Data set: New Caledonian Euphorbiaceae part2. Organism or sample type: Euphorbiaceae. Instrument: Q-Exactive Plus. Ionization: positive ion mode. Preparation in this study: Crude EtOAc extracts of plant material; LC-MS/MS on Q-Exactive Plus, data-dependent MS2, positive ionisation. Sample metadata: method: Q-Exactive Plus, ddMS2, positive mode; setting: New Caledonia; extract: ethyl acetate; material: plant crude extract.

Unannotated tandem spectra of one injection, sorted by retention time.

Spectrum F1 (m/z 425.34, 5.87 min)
95.086:100 121.102:71 109.102:66 135.117:62 107.086:60 161.133:60 81.071:59 149.133:55 147.117:49 133.102:46 201.165:46 187.149:43 175.149:42 189.165:39 159.117:37 123.117:36 119.086:36 145.102:34

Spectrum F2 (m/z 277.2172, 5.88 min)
93.070:100 107.086:57 81.071:48 79.055:48 235.170:47 121.102:40 135.117:38 95.086:37 67.055:33 69.071:23 149.133:20 119.086:19 277.217:18 55.055:18 133.102:18 105.070:17 147.117:17 161.133:16

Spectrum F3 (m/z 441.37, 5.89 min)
95.086:100 133.101:96 109.102:81 121.102:78 107.086:69 147.117:67 161.133:66 135.117:59 187.148:56 159.117:56 119.086:51 145.101:50 201.164:49 173.133:48 81.071:47 123.117:45 175.148:45 149.133:41

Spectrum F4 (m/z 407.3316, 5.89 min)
201.164:100 95.086:85 187.149:75 407.332:72 159.117:66 109.102:66 133.102:64 173.133:58 145.102:57 121.102:56 107.086:55 119.086:54 147.117:53 161.133:47 215.180:46 85.065:43 175.149:41 81.071:40

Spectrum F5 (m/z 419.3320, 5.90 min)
419.332:100 133.102:98 95.086:94 109.102:90 121.102:89 137.096:87 107.086:84 161.133:80 119.086:78 187.149:73 175.149:71 147.117:70 159.117:68 173.133:63 145.101:63 135.117:60 189.164:57 201.164:55

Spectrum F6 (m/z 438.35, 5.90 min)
95.086:100 109.102:91 121.102:86 107.086:80 133.102:75 147.117:63 135.117:62 161.133:59 119.086:58 81.071:58 159.117:54 135.081:50 175.149:47 173.133:46 149.133:45 145.102:44 105.070:43 187.149:42

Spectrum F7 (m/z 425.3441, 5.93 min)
95.087:100 109.103:67 121.103:64 107.087:56 135.118:52 133.103:52 81.071:52 161.134:50 147.118:50 175.150:44 159.119:40 187.150:39 119.087:38 149.134:37 201.166:34 123.118:33 163.150:32 105.071:30

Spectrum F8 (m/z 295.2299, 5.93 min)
151.113:100 81.071:91 67.056:86 95.051:82 93.071:81 69.071:78 107.087:66 81.035:65 95.087:62 133.103:51 109.103:50 79.056:50 105.071:44 119.087:42 121.103:35 83.050:33 97.103:30 161.134:29

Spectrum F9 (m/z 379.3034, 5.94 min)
135.118:100 121.103:70 147.118:57 161.134:53 95.087:52 133.103:51 107.087:46 81.071:41 109.103:40 159.119:40 119.087:38 149.134:36 93.071:33 175.150:32 379.302:32 135.082:31 173.134:30 105.071:27

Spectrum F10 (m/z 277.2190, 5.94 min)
93.071:100 67.056:81 81.071:81 81.035:78 69.071:72 79.056:64 95.051:63 107.087:56 277.220:51 95.087:49 151.113:43 105.071:38 133.103:34 91.056:31 121.103:31 165.129:31 147.118:30 119.087:29

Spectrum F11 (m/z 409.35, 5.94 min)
95.087:100 109.103:84 121.103:75 107.087:61 135.118:61 81.071:59 133.103:53 147.118:49 149.134:46 161.134:46 119.087:46 175.150:43 189.166:42 159.118:37 187.150:37 201.166:36 123.118:35 93.071:34

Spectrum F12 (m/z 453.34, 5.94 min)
95.087:100 121.103:98 109.103:85 107.087:71 133.103:67 187.150:63 81.071:62 119.087:58 159.118:56 135.118:55 147.118:54 161.134:53 201.166:50 173.134:46 175.150:46 149.134:44 137.098:44 145.103:43

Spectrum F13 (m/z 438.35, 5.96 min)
95.086:100 121.102:76 109.102:75 107.086:74 133.102:66 119.086:61 81.071:58 161.133:56 147.117:56 135.117:55 187.148:52 201.164:48 175.149:48 149.133:45 173.133:44 123.117:43 159.117:42 105.070:41

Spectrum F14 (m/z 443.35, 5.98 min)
95.086:100 109.102:82 81.071:81 121.102:79 135.117:73 107.086:68 133.102:65 64.087:57 161.133:49 147.117:45 123.117:44 145.101:43 149.133:42 175.149:42 119.086:40 173.133:39 189.164:37 159.117:34

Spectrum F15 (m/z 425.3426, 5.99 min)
109.102:100 133.101:95 95.086:80 161.133:76 121.102:72 85.065:66 187.148:66 147.117:60 107.086:59 145.101:58 201.164:55 135.117:53 119.086:51 123.117:48 159.117:48 189.164:40 175.148:39 149.133:36

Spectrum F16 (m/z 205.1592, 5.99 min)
133.101:100 121.102:36 105.070:33 145.101:17 149.133:16 107.086:16 109.102:15 205.159:15 187.148:14 95.086:14 135.117:13 81.071:12 93.070:11 163.148:11 63.971:10 159.117:10 161.133:9 119.086:9

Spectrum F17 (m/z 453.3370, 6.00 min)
121.102:100 201.164:72 187.148:59 133.101:55 95.086:52 147.117:49 161.133:48 107.086:45 159.117:43 119.086:42 175.148:41 81.071:41 93.070:38 145.101:38 135.117:37 173.132:35 109.102:33 189.164:33

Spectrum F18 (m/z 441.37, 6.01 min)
95.086:100 121.102:79 109.102:72 81.070:65 135.117:64 107.086:63 123.117:54 133.102:51 161.133:49 147.117:46 119.086:42 149.133:39 175.149:35 137.133:34 173.133:34 145.101:34 187.148:33 159.117:33

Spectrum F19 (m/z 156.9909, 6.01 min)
115.964:100 74.938:31 125.003:18 133.975:17 106.992:14 92.949:10 97.008:5 78.998:3 116.973:2 142.078:2 156.991:1 110.072:1 102.092:1

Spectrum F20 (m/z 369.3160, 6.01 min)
147.117:100 135.117:62 161.133:62 81.071:59 95.086:56 163.148:54 107.086:50 121.102:48 133.101:37 149.133:36 109.102:34 119.086:34 189.164:30 215.180:30 105.070:29 229.196:28 93.070:28 175.149:23

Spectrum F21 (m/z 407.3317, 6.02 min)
187.148:100 407.332:82 161.133:76 95.086:76 133.102:75 109.102:74 121.102:71 119.086:67 147.117:66 107.086:65 175.148:64 145.101:63 201.164:59 135.117:56 159.117:49 173.133:46 81.071:45 105.070:44

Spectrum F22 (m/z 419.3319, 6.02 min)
95.086:100 109.102:57 203.180:54 119.086:44 121.102:43 107.086:40 189.164:38 419.331:35 133.101:35 81.071:32 147.117:31 159.117:30 201.164:29 171.117:29 123.117:27 135.117:25 161.133:25 105.071:25

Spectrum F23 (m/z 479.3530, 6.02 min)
95.086:100 121.102:74 107.086:69 109.102:67 133.101:67 135.117:64 81.071:60 119.086:59 147.117:52 123.117:47 145.101:46 161.133:46 171.117:43 93.071:43 105.070:42 169.101:41 183.117:41 159.117:40

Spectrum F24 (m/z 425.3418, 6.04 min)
95.086:100 135.117:73 109.102:68 121.101:59 107.086:57 81.070:54 191.180:42 133.101:40 147.117:39 123.117:38 189.164:37 161.133:37 149.133:37 175.148:36 137.133:34 119.086:33 93.070:30 187.148:28

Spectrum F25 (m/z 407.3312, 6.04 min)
95.086:100 187.148:100 107.086:99 121.101:89 161.133:82 109.102:80 133.101:78 147.117:74 119.086:69 201.164:64 145.101:64 175.148:61 135.117:60 81.070:58 189.164:55 173.133:52 159.117:51 105.070:51

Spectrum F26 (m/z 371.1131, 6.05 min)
217.050:100 167.070:93 107.050:86 283.263:48 299.092:22 79.055:17 161.060:12 124.052:12 293.081:11 268.264:6 152.047:6 81.071:6 279.065:6 321.076:5 95.086:5 218.054:5 338.079:5 265.085:5

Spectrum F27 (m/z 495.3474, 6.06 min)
495.348:100 137.096:76 121.102:74 133.101:68 107.086:63 95.086:61 109.102:61 149.096:61 119.086:52 135.117:49 161.133:48 187.148:48 145.101:45 173.133:43 159.117:43 147.117:42 105.070:39 135.081:36

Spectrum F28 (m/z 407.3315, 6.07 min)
107.086:100 95.086:99 109.102:94 187.149:85 121.101:78 133.102:67 147.117:66 175.149:64 145.101:62 81.071:60 201.164:60 135.117:59 161.133:57 119.086:56 189.164:53 159.117:53 149.133:52 123.117:50

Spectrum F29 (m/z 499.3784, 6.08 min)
175.148:100 95.086:95 147.117:86 121.102:86 123.117:85 107.086:82 161.132:82 499.380:81 81.071:80 133.102:71 64.086:67 109.102:64 189.164:64 119.086:61 135.117:59 173.132:48 159.117:48 215.180:46

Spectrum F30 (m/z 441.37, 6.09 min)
95.086:100 109.102:82 107.086:71 121.101:70 135.117:66 81.070:65 123.117:61 119.086:57 147.117:56 133.101:55 161.133:47 149.133:44 187.148:39 159.117:37 201.164:36 189.164:35 175.149:35 173.133:34
